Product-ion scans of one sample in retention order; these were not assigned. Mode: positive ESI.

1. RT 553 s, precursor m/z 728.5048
728.507 | 1000; 725.842 | 253; 725.508 | 244; 726.175 | 188; 726.511 | 104; 726.846 | 42; 447.298 | 41; 389.253 | 37; 621.427 | 36; 505.344 | 33; 117.090 | 31; 337.109 | 29; 175.134 | 25; 622.435 | 21; 563.390 | 20; 331.209 | 20; 157.106 | 19; 506.340 | 17; 186.125 | 16; 184.075 | 14; 680.464 | 13; 679.468 | 13; 564.378 | 13; 87.045 | 12; 724.979 | 12; 429.290 | 11; 726.083 | 11

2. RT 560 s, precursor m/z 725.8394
725.841 | 1000; 723.401 | 229; 337.105 | 103; 679.473 | 78; 438.294 | 76; 667.333 | 72; 505.338 | 68; 563.381 | 66; 115.077 | 64; 621.426 | 61; 371.248 | 61; 409.770 | 60; 157.103 | 56; 447.305 | 56; 117.091 | 52; 186.125 | 52; 389.254 | 51; 496.334 | 51; 622.432 | 47; 409.271 | 45; 233.176 | 43; 496.835 | 43; 554.378 | 39; 331.210 | 38; 175.132 | 36; 723.485 | 35; 342.214 | 34; 157.124 | 32

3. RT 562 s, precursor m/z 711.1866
365.140 | 1000; 366.145 | 798; 108.087 | 720; 117.091 | 495; 115.075 | 416; 87.044 | 365; 157.124 | 321; 337.106 | 312; 175.134 | 302; 505.343 | 301; 447.291 | 202; 621.428 | 199; 99.080 | 184; 709.420 | 177; 186.125 | 172; 389.255 | 168; 367.149 | 161; 166.132 | 159; 233.177 | 153; 563.385 | 152; 215.167 | 145; 365.107 | 143; 679.463 | 141; 661.457 | 136; 137.107 | 132; 708.503 | 125; 707.486 | 116; 680.467 | 110

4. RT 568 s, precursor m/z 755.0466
389.255 | 1000; 447.296 | 962; 679.465 | 697; 175.134 | 692; 117.091 | 687; 563.378 | 624; 505.337 | 568; 621.421 | 535; 337.105 | 392; 233.175 | 369; 186.128 | 350; 737.501 | 316; 157.106 | 311; 331.211 | 308; 115.075 | 302; 313.202 | 271; 622.420 | 261; 738.515 | 251; 157.124 | 227; 215.148 | 220; 390.259 | 210; 448.299 | 195; 564.381 | 168; 561.384 | 163; 387.237 | 157; 506.336 | 157; 487.319 | 149; 503.319 | 149

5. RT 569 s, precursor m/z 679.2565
365.139 | 1000; 337.107 | 557; 366.142 | 220; 338.112 | 108; 367.143 | 40

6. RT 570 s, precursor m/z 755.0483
117.091 | 1000; 563.380 | 578; 621.424 | 515; 447.296 | 410; 233.177 | 365; 175.134 | 359; 186.125 | 321; 505.337 | 315; 389.250 | 297; 157.123 | 293; 679.464 | 292; 337.104 | 252; 313.204 | 249; 157.105 | 245; 737.506 | 228; 99.081 | 210; 244.169 | 201; 506.353 | 177; 680.469 | 175; 291.218 | 169; 115.076 | 162; 445.262 | 155; 184.073 | 153; 564.394 | 140; 365.140 | 136; 448.297 | 136; 622.430 | 135; 738.522 | 129

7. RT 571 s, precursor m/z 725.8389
725.840 | 1000; 438.286 | 72; 467.312 | 70; 447.294 | 61; 505.339 | 58; 409.268 | 50; 117.093 | 50; 380.251 | 46; 389.253 | 46; 679.469 | 44; 99.081 | 41; 313.202 | 36; 621.430 | 32; 337.107 | 31; 409.777 | 30; 186.129 | 29; 525.356 | 29; 554.875 | 27; 361.280 | 26; 583.394 | 26; 438.794 | 25; 622.424 | 25; 496.341 | 25; 233.180 | 24; 641.945 | 24; 175.135 | 23; 232.114 | 22; 331.213 | 22

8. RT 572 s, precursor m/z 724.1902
467.314 | 1000; 496.338 | 893; 505.343 | 758; 720.993 | 686; 438.291 | 647; 337.106 | 631; 563.383 | 625; 447.294 | 611; 117.091 | 604; 679.470 | 604; 721.493 | 504; 361.271 | 460; 233.177 | 449; 525.353 | 430; 680.474 | 416; 621.428 | 405; 175.136 | 388; 438.797 | 380; 371.243 | 377; 380.253 | 353; 409.266 | 353; 389.251 | 342; 720.494 | 336; 448.302 | 311; 342.223 | 309; 115.075 | 300; 496.834 | 295; 583.399 | 295

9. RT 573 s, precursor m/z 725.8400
725.839 | 1000; 380.252 | 67; 438.290 | 62; 447.295 | 59; 175.134 | 59; 563.382 | 55; 409.273 | 50; 679.472 | 49; 351.230 | 48; 525.356 | 48; 496.337 | 47; 467.315 | 45; 361.279 | 35; 337.108 | 35; 342.218 | 34; 389.250 | 34; 87.044 | 32; 564.382 | 32; 467.822 | 31; 496.838 | 30; 583.396 | 30; 641.444 | 30; 525.856 | 28; 186.126 | 28; 117.092 | 27; 437.778 | 25; 612.427 | 25; 108.085 | 25

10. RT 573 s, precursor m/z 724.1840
467.312 | 1000; 438.293 | 908; 337.107 | 835; 380.255 | 835; 563.381 | 828; 621.418 | 798; 505.338 | 718; 721.485 | 718; 447.300 | 670; 679.469 | 663; 525.855 | 634; 409.271 | 623; 233.175 | 615; 117.091 | 604; 496.333 | 597; 361.277 | 583; 371.242 | 568; 525.357 | 568; 175.134 | 539; 365.146 | 524; 467.814 | 524; 409.772 | 494; 186.125 | 483; 389.251 | 480; 622.431 | 454; 244.171 | 443; 720.462 | 443; 496.835 | 425

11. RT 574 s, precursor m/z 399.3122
399.313 | 1000; 115.964 | 127; 133.978 | 60; 337.101 | 52

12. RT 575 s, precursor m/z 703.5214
365.138 | 1000; 117.092 | 251; 355.076 | 168; 337.108 | 150; 175.134 | 127; 366.139 | 100; 157.123 | 99; 223.065 | 90; 108.086 | 89; 184.073 | 70; 357.074 | 63; 99.081 | 57; 299.057 | 56; 115.073 | 52; 225.041 | 44; 701.520 | 44; 176.134 | 42

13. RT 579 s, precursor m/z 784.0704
117.092 | 1000; 505.337 | 711; 563.380 | 636; 175.134 | 626; 389.252 | 623; 447.294 | 606; 157.106 | 546; 679.462 | 459; 621.423 | 429; 186.125 | 426; 233.178 | 358; 737.507 | 358; 337.107 | 281; 215.147 | 219; 87.045 | 218; 108.087 | 212; 206.138 | 208; 115.074 | 203; 99.081 | 196; 331.212 | 188; 390.257 | 188; 622.430 | 187; 371.244 | 173; 564.385 | 172; 448.302 | 165; 506.335 | 157; 738.515 | 157; 313.202 | 152

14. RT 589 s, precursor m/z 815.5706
815.567 | 1000; 505.339 | 57; 563.382 | 46; 117.089 | 43; 447.293 | 41; 389.253 | 41; 621.419 | 36; 679.463 | 36; 186.125 | 33; 175.136 | 31; 737.499 | 30; 337.104 | 24; 215.146 | 22; 273.196 | 19; 233.177 | 18; 157.103 | 18; 622.422 | 17; 738.504 | 16; 313.200 | 15; 564.381 | 15; 157.124 | 14; 338.114 | 12; 795.547 | 12; 99.082 | 12; 448.294 | 11; 680.473 | 11; 506.354 | 11; 796.566 | 10

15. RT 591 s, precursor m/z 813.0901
175.133 | 1000; 447.297 | 924; 621.422 | 919; 186.125 | 834; 117.092 | 823; 563.381 | 815; 389.254 | 679; 505.338 | 638; 679.461 | 630; 233.178 | 576; 795.544 | 482; 337.104 | 440; 99.081 | 438; 737.505 | 433; 157.103 | 347; 115.076 | 346; 680.470 | 336; 157.120 | 313; 564.385 | 310; 448.300 | 282; 622.427 | 270; 796.556 | 230; 738.516 | 216; 313.202 | 211; 331.214 | 206; 506.338 | 190; 291.218 | 188; 235.164 | 172

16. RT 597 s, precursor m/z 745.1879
745.184 | 1000; 117.091 | 111; 525.357 | 97; 409.774 | 96; 679.460 | 84; 438.796 | 82; 438.291 | 76; 447.301 | 73; 389.252 | 71; 467.315 | 70; 496.331 | 63; 563.385 | 62; 467.817 | 60; 409.269 | 59; 737.517 | 58; 233.175 | 57; 380.247 | 57; 337.107 | 57; 115.079 | 55; 555.390 | 54; 351.226 | 47; 612.412 | 47; 155.077 | 44; 505.351 | 44; 175.133 | 41; 621.422 | 41; 496.840 | 39

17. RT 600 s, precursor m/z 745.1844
745.185 | 1000; 467.313 | 104; 409.266 | 92; 438.288 | 80; 496.336 | 72; 505.334 | 71; 679.454 | 70; 233.175 | 69; 186.126 | 68; 447.297 | 65; 467.814 | 64; 563.383 | 56; 117.089 | 55; 380.250 | 54; 737.502 | 54; 389.253 | 52; 554.368 | 52; 621.426 | 50; 409.768 | 49; 337.105 | 45; 438.795 | 43; 554.887 | 42; 525.851 | 39; 525.355 | 36; 137.107 | 33; 351.232 | 29

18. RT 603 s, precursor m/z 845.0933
845.090 | 1000; 843.581 | 112; 621.418 | 60; 505.339 | 60; 563.378 | 56; 175.133 | 56; 447.293 | 53; 389.254 | 53; 117.091 | 42; 737.505 | 32; 679.468 | 29; 186.124 | 27; 157.102 | 25; 157.123 | 24; 795.553 | 24; 622.421 | 22; 233.176 | 21; 99.081 | 21; 564.375 | 19; 331.211 | 17; 115.077 | 16; 842.606 | 16; 680.461 | 16; 448.305 | 14; 738.501 | 14; 244.165 | 13; 313.207 | 13; 506.346 | 13

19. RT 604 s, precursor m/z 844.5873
844.589 | 1000; 621.422 | 64; 447.294 | 58; 117.092 | 55; 679.463 | 54; 563.378 | 51; 505.337 | 46; 175.134 | 44; 233.176 | 43; 389.253 | 41; 737.508 | 41; 157.122 | 33; 795.545 | 32; 337.107 | 28; 157.106 | 28; 622.421 | 28; 506.340 | 26; 448.300 | 26; 331.209 | 23; 99.080 | 19; 273.191 | 18; 680.466 | 17; 215.151 | 16; 738.514 | 16; 796.560 | 16; 371.239 | 15; 561.367 | 15; 186.121 | 15

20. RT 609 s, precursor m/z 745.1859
745.184 | 1000; 409.274 | 88; 525.357 | 88; 117.090 | 80; 679.464 | 76; 467.317 | 76; 505.337 | 75; 563.379 | 71; 175.133 | 66; 737.508 | 65; 621.420 | 65; 447.294 | 65; 438.295 | 58; 554.376 | 54; 496.337 | 49; 467.816 | 47; 351.222 | 47; 438.788 | 47; 380.247 | 44; 186.125 | 41; 448.294 | 37; 496.837 | 37; 554.879 | 36; 497.339 | 33; 680.474 | 32; 583.397 | 31; 612.414 | 29; 612.919 | 27

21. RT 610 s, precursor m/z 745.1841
745.185 | 1000; 467.309 | 95; 438.293 | 93; 505.338 | 68; 389.255 | 61; 409.272 | 58; 525.354 | 51; 679.467 | 51; 380.244 | 51; 175.134 | 50; 621.424 | 49; 554.373 | 48; 447.299 | 46; 351.230 | 46; 737.513 | 46; 563.382 | 43; 583.399 | 41; 117.091 | 40; 438.793 | 38; 554.881 | 37; 525.862 | 34; 99.082 | 33; 337.103 | 33; 273.187 | 33; 496.831 | 32; 467.809 | 31; 409.772 | 29; 186.125 | 28

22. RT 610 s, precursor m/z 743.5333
438.294 | 1000; 467.314 | 798; 737.507 | 725; 157.123 | 701; 505.340 | 674; 679.462 | 659; 380.247 | 653; 496.336 | 643; 409.266 | 630; 447.295 | 617; 467.812 | 609; 554.375 | 575; 525.855 | 564; 525.349 | 483; 621.419 | 462; 313.203 | 457; 438.792 | 441; 186.124 | 438; 175.134 | 420; 554.880 | 407; 563.380 | 391; 496.835 | 383; 117.089 | 373; 291.218 | 367; 389.249 | 367; 203.097 | 352; 738.508 | 336; 99.080 | 333

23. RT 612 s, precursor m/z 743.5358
447.295 | 1000; 438.292 | 992; 737.505 | 937; 467.310 | 836; 389.254 | 744; 117.090 | 707; 505.340 | 636; 380.249 | 615; 496.330 | 615; 409.260 | 575; 680.459 | 536; 175.133 | 522; 563.382 | 499; 679.468 | 488; 496.837 | 483; 612.421 | 475; 233.177 | 464; 621.422 | 459; 137.110 | 451; 337.108 | 446; 409.769 | 430; 525.353 | 427; 467.813 | 414; 554.369 | 412; 186.124 | 406; 371.247 | 398; 738.508 | 393; 99.080 | 390

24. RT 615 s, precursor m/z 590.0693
590.070 | 1000; 174.072 | 104; 203.094 | 79; 365.143 | 73; 232.114 | 61; 447.294 | 60; 155.081 | 43; 175.135 | 43; 337.109 | 40; 389.260 | 39; 249.066 | 38; 563.381 | 35; 251.062 | 33; 307.109 | 30; 496.336 | 30; 423.182 | 29; 505.326 | 29; 445.281 | 27; 117.091 | 27; 209.036 | 26; 331.204 | 25; 380.254 | 24; 371.238 | 22; 390.258 | 22

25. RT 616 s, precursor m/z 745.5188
745.520 | 1000; 467.310 | 149; 447.295 | 115; 438.291 | 97; 380.249 | 95; 496.335 | 95; 409.269 | 94; 117.091 | 87; 679.463 | 84; 554.373 | 77; 525.360 | 69; 621.424 | 65; 389.250 | 64; 175.133 | 61; 737.509 | 57; 505.336 | 55; 467.812 | 52; 438.786 | 50; 233.179 | 46; 351.223 | 46; 583.390 | 44; 215.142 | 43; 738.510 | 43; 157.103 | 42; 612.419 | 42; 331.211 | 40; 186.127 | 38; 115.076 | 35

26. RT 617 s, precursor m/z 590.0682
590.069 | 1000; 174.073 | 53; 447.296 | 50; 563.382 | 37; 233.113 | 36; 204.092 | 31; 247.049 | 31; 389.258 | 30; 481.234 | 29; 505.330 | 28; 117.092 | 26; 261.131 | 26; 409.267 | 23; 351.223 | 22; 438.290 | 18; 209.031 | 18; 232.115 | 18; 203.095 | 17; 81.033 | 17; 387.244 | 17; 313.202 | 16; 307.104 | 16

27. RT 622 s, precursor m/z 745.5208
745.518 | 1000; 409.270 | 160; 438.289 | 154; 438.789 | 138; 737.501 | 121; 409.772 | 115; 157.124 | 110; 467.309 | 106; 496.327 | 105; 117.091 | 98; 505.336 | 95; 525.355 | 91; 496.831 | 90; 621.423 | 84; 467.813 | 80; 447.294 | 79; 380.251 | 78; 679.465 | 73; 583.393 | 66; 563.379 | 66; 389.252 | 62; 525.859 | 62; 233.178 | 59; 371.242 | 53; 313.206 | 52; 554.877 | 52; 175.135 | 51; 186.126 | 51

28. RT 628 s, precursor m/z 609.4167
609.417 | 1000; 447.294 | 59; 563.383 | 56; 505.339 | 45; 409.268 | 37; 174.073 | 35; 389.254 | 31; 117.091 | 31; 203.093 | 30; 232.117 | 28; 261.130 | 28; 371.246 | 26; 380.249 | 26; 438.290 | 24; 249.067 | 23; 351.226 | 23; 331.210 | 23; 496.337 | 23; 564.388 | 21; 423.196 | 20; 115.075 | 20; 175.131 | 19; 204.089 | 18; 233.175 | 16; 307.110 | 16; 175.074 | 15; 207.020 | 15; 448.297 | 15

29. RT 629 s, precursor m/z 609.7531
609.751 | 1000; 563.382 | 61; 505.336 | 59; 389.252 | 58; 447.296 | 45; 117.090 | 42; 409.272 | 35; 174.073 | 32; 307.106 | 30; 249.064 | 29; 261.137 | 29; 203.092 | 28; 186.125 | 28; 313.199 | 26; 365.143 | 26; 175.073 | 25; 232.117 | 25; 506.338 | 23; 262.137 | 22; 175.133 | 21; 409.774 | 19; 496.329 | 19; 251.060 | 19; 467.320 | 18; 305.093 | 18; 247.049 | 17; 541.274 | 16; 155.084 | 16

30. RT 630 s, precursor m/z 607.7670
447.294 | 1000; 505.339 | 896; 389.253 | 756; 438.292 | 731; 203.092 | 666; 563.371 | 623; 174.072 | 616; 342.223 | 530; 117.092 | 512; 496.333 | 490; 409.265 | 476; 331.209 | 433; 371.240 | 377; 467.307 | 375; 564.379 | 341; 261.137 | 321; 390.259 | 300; 605.429 | 296; 232.114 | 291; 380.248 | 289; 525.856 | 287; 157.106 | 280; 448.295 | 260; 215.149 | 257; 313.203 | 244; 175.135 | 230; 155.080 | 228; 183.075 | 219

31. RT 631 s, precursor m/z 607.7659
447.295 | 1000; 505.336 | 916; 409.265 | 774; 467.308 | 751; 117.092 | 749; 389.251 | 707; 563.381 | 601; 605.424 | 509; 351.225 | 453; 331.206 | 448; 380.252 | 416; 409.763 | 366; 233.176 | 364; 448.303 | 352; 186.122 | 340; 249.064 | 340; 313.199 | 326; 438.289 | 296; 175.132 | 293; 503.323 | 293; 175.070 | 291; 467.815 | 289; 380.746 | 286; 203.095 | 284; 525.364 | 279; 496.340 | 263; 496.837 | 263; 438.787 | 253

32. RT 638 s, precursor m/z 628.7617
628.766 | 1000; 447.293 | 72; 563.375 | 67; 621.421 | 58; 175.134 | 55; 117.090 | 48; 380.245 | 44; 467.306 | 41; 505.337 | 39; 389.255 | 38; 175.070 | 36; 496.825 | 32; 331.207 | 32; 496.335 | 32; 174.071 | 29; 203.097 | 29; 438.295 | 27; 626.039 | 27; 409.771 | 26; 380.741 | 25; 554.382 | 25; 574.882 | 25; 209.033 | 24; 448.300 | 24; 233.178 | 23; 409.264 | 23

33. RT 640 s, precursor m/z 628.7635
628.763 | 1000; 621.418 | 71; 389.254 | 65; 505.337 | 55; 447.296 | 53; 380.249 | 43; 563.379 | 42; 467.311 | 38; 233.176 | 37; 175.131 | 36; 232.114 | 36; 371.244 | 34; 117.091 | 33; 467.814 | 32; 409.262 | 31; 496.334 | 28; 438.294 | 27; 115.074 | 27; 203.098 | 27; 622.427 | 25; 157.123 | 24; 561.365 | 24; 351.726 | 24; 525.852 | 23; 503.315 | 22; 506.337 | 21; 429.286 | 20; 99.081 | 20

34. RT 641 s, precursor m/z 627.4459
624.037 | 1000; 625.040 | 168; 447.292 | 153; 563.379 | 152; 621.421 | 143; 389.251 | 141; 117.091 | 140; 505.335 | 132; 438.293 | 119; 175.134 | 113; 409.271 | 107; 380.252 | 99; 542.021 | 95; 467.312 | 94; 174.071 | 86; 371.241 | 84; 506.339 | 73; 203.097 | 67; 331.208 | 66; 525.360 | 65; 115.074 | 58; 157.106 | 57; 496.327 | 56; 496.836 | 55; 99.080 | 54; 409.772 | 54; 232.116 | 53; 477.996 | 50

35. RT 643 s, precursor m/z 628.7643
628.764 | 1000; 447.295 | 76; 505.333 | 67; 621.421 | 58; 467.316 | 48; 563.379 | 47; 389.252 | 47; 438.290 | 35; 351.228 | 32; 232.115 | 32; 313.201 | 31; 175.134 | 30; 117.092 | 30; 409.270 | 30; 622.426 | 26; 249.066 | 26; 203.095 | 26; 380.249 | 25; 331.205 | 24; 157.123 | 24; 467.813 | 24; 603.410 | 23; 496.836 | 23; 371.247 | 23; 496.330 | 22; 233.177 | 22; 390.257 | 21; 564.387 | 21

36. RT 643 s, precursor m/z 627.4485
624.038 | 1000; 505.338 | 332; 409.268 | 265; 389.255 | 250; 447.297 | 238; 621.418 | 215; 117.092 | 198; 380.249 | 193; 438.294 | 192; 563.372 | 188; 175.133 | 184; 467.311 | 167; 625.043 | 158; 174.072 | 152; 496.333 | 120; 313.202 | 113; 261.135 | 112; 351.226 | 112; 155.081 | 107; 342.223 | 106; 186.126 | 105; 467.813 | 103; 438.789 | 102; 496.838 | 101; 380.751 | 94; 157.105 | 91; 525.352 | 85; 554.369 | 84

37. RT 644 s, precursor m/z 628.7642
628.764 | 1000; 389.252 | 79; 447.293 | 69; 505.339 | 66; 621.421 | 61; 563.382 | 53; 467.314 | 46; 438.287 | 44; 117.091 | 38; 313.200 | 35; 174.075 | 35; 409.270 | 32; 496.336 | 30; 175.132 | 26; 331.212 | 26; 233.113 | 24; 232.114 | 23; 525.358 | 22; 445.279 | 22; 203.094 | 22; 438.789 | 22; 496.833 | 21; 390.256 | 21; 467.810 | 19; 342.220 | 19; 365.152 | 18; 380.249 | 18; 409.766 | 18

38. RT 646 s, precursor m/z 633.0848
629.766 | 1000; 629.433 | 841; 630.103 | 438; 174.074 | 200; 621.423 | 168; 629.106 | 162; 249.064 | 159; 630.441 | 144; 423.191 | 135; 247.050 | 120; 447.298 | 107; 203.091 | 105; 307.106 | 103; 563.382 | 100; 505.337 | 90; 539.277 | 87; 506.340 | 85; 175.072 | 84; 630.773 | 84; 481.230 | 81; 365.150 | 75; 251.063 | 69; 597.315 | 67; 233.116 | 64; 209.033 | 63; 232.113 | 61; 154.058 | 61; 289.094 | 59

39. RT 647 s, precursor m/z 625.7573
623.034 | 1000; 622.032 | 817; 624.038 | 161; 540.009 | 146; 541.010 | 83; 477.991 | 59; 393.972 | 47; 558.017 | 47

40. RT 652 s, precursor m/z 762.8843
447.296 | 1000; 117.091 | 991; 99.083 | 949; 505.333 | 936; 438.289 | 931; 496.333 | 917; 621.426 | 848; 563.374 | 820; 175.134 | 802; 157.104 | 747; 215.147 | 709; 554.386 | 641; 737.501 | 641; 115.073 | 636; 232.113 | 631; 409.272 | 618; 679.456 | 599; 467.307 | 581; 389.255 | 525; 496.830 | 484; 261.143 | 475; 583.402 | 465; 186.129 | 456; 525.353 | 428; 497.341 | 419; 380.745 | 415; 738.510 | 410; 409.771 | 401

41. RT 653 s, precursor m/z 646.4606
337.106 | 1000; 409.269 | 255; 389.255 | 208; 505.342 | 204; 438.292 | 173; 467.311 | 160; 233.178 | 149; 621.425 | 143; 157.105 | 132; 117.091 | 126; 447.297 | 124; 115.076 | 114; 157.122 | 99; 525.341 | 96; 563.372 | 96; 351.229 | 94; 313.199 | 86; 380.243 | 84; 174.074 | 83; 448.292 | 83; 545.372 | 83; 554.375 | 82; 115.964 | 82; 331.209 | 80; 561.369 | 78; 371.243 | 77; 249.069 | 75; 564.379 | 74

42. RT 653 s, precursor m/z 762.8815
525.357 | 1000; 447.293 | 952; 505.332 | 865; 737.504 | 856; 380.245 | 847; 554.875 | 847; 621.419 | 760; 496.335 | 712; 389.250 | 699; 496.841 | 686; 679.460 | 681; 467.817 | 655; 351.228 | 642; 467.308 | 616; 409.264 | 603; 108.088 | 577; 563.374 | 572; 438.784 | 568; 186.123 | 485; 117.092 | 458; 583.394 | 454; 157.123 | 437; 438.287 | 437; 175.134 | 410; 525.856 | 402; 99.081 | 397; 203.094 | 389; 390.252 | 371

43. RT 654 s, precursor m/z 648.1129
648.111 | 1000; 337.106 | 665; 447.293 | 96; 621.422 | 92; 389.252 | 88; 563.379 | 72; 505.333 | 71; 117.090 | 65; 380.248 | 61; 409.267 | 57; 338.108 | 55; 438.290 | 48; 622.436 | 45; 313.196 | 39; 467.308 | 39; 232.111 | 37; 331.211 | 37; 496.342 | 32; 525.351 | 30; 155.077 | 30; 115.074 | 27; 175.136 | 27

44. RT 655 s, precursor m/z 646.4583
337.105 | 1000; 505.335 | 503; 447.294 | 490; 389.252 | 389; 621.425 | 362; 438.291 | 358; 117.090 | 356; 563.378 | 345; 380.253 | 336; 409.269 | 336; 496.334 | 288; 467.312 | 270; 371.249 | 263; 313.204 | 249; 175.133 | 239; 186.126 | 214; 409.766 | 214; 554.373 | 197; 438.795 | 174; 525.346 | 169; 448.293 | 161; 233.174 | 160; 506.340 | 158; 232.112 | 152; 331.210 | 145; 564.384 | 141; 215.148 | 140; 174.074 | 139

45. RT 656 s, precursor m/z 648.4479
648.446 | 1000; 337.106 | 304; 447.296 | 78; 389.253 | 71; 338.109 | 61; 467.311 | 60; 438.293 | 56; 505.336 | 55; 563.379 | 52; 117.091 | 51; 409.269 | 49; 621.418 | 47; 496.334 | 40; 175.134 | 40; 380.246 | 39; 203.092 | 35; 371.242 | 34; 313.200 | 33; 174.073 | 26; 155.080 | 26; 622.426 | 25; 232.113 | 24; 409.779 | 23; 157.124 | 23; 429.286 | 23; 525.349 | 23; 564.382 | 22; 186.123 | 21

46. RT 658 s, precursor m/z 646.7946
337.105 | 1000; 447.296 | 677; 621.421 | 624; 505.335 | 492; 409.272 | 475; 438.291 | 412; 563.379 | 363; 389.252 | 349; 496.330 | 325; 467.311 | 324; 117.091 | 317; 175.133 | 301; 380.249 | 296; 622.419 | 257; 351.227 | 241; 371.244 | 241; 554.372 | 236; 525.352 | 229; 438.790 | 213; 467.816 | 211; 233.177 | 206; 313.202 | 200; 429.284 | 199; 157.104 | 198; 331.212 | 180; 409.774 | 173; 203.095 | 172; 186.124 | 166

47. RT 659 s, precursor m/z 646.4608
337.108 | 1000; 447.295 | 839; 389.253 | 777; 621.422 | 713; 409.269 | 542; 563.382 | 524; 438.291 | 515; 505.337 | 480; 467.313 | 474; 117.091 | 458; 175.132 | 365; 525.355 | 329; 371.242 | 326; 157.105 | 314; 496.333 | 303; 331.213 | 293; 448.295 | 291; 186.125 | 290; 313.202 | 289; 622.427 | 278; 525.863 | 253; 380.248 | 252; 438.790 | 245; 506.339 | 238; 467.813 | 235; 351.227 | 207; 409.776 | 203; 410.275 | 202

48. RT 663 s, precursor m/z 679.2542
365.138 | 1000; 337.106 | 452; 366.140 | 219; 338.106 | 99

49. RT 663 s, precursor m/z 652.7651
337.106 | 1000; 338.110 | 215; 649.114 | 201; 649.449 | 132; 648.778 | 90; 621.421 | 70; 249.067 | 63; 203.093 | 61; 365.145 | 58; 505.339 | 56; 649.783 | 56; 307.101 | 47; 232.117 | 42; 261.133 | 42

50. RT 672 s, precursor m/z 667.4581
667.459 | 1000; 505.334 | 93; 563.382 | 77; 621.421 | 72; 447.295 | 72; 467.309 | 69; 438.293 | 65; 389.251 | 64; 117.090 | 53; 409.272 | 53; 380.245 | 50; 467.813 | 45; 496.330 | 43; 351.226 | 41; 313.200 | 40; 622.426 | 37; 380.755 | 36; 233.174 | 35; 525.352 | 32; 496.827 | 31; 186.124 | 30; 554.372 | 30; 448.299 | 28; 157.103 | 27; 175.133 | 27; 603.409 | 26; 429.286 | 25; 438.795 | 25

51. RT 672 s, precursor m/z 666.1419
447.294 | 1000; 621.422 | 823; 117.092 | 634; 175.134 | 607; 438.291 | 576; 563.378 | 564; 505.336 | 558; 467.313 | 544; 389.253 | 527; 409.272 | 456; 496.332 | 456; 380.248 | 443; 467.812 | 404; 525.353 | 384; 157.107 | 363; 351.224 | 360; 438.793 | 355; 371.242 | 304; 351.731 | 297; 186.125 | 296; 525.853 | 292; 233.176 | 286; 313.199 | 269; 429.285 | 265; 115.075 | 253; 564.384 | 245; 331.209 | 207; 380.749 | 202

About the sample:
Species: Homo sapiens
MS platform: maXis
Preparation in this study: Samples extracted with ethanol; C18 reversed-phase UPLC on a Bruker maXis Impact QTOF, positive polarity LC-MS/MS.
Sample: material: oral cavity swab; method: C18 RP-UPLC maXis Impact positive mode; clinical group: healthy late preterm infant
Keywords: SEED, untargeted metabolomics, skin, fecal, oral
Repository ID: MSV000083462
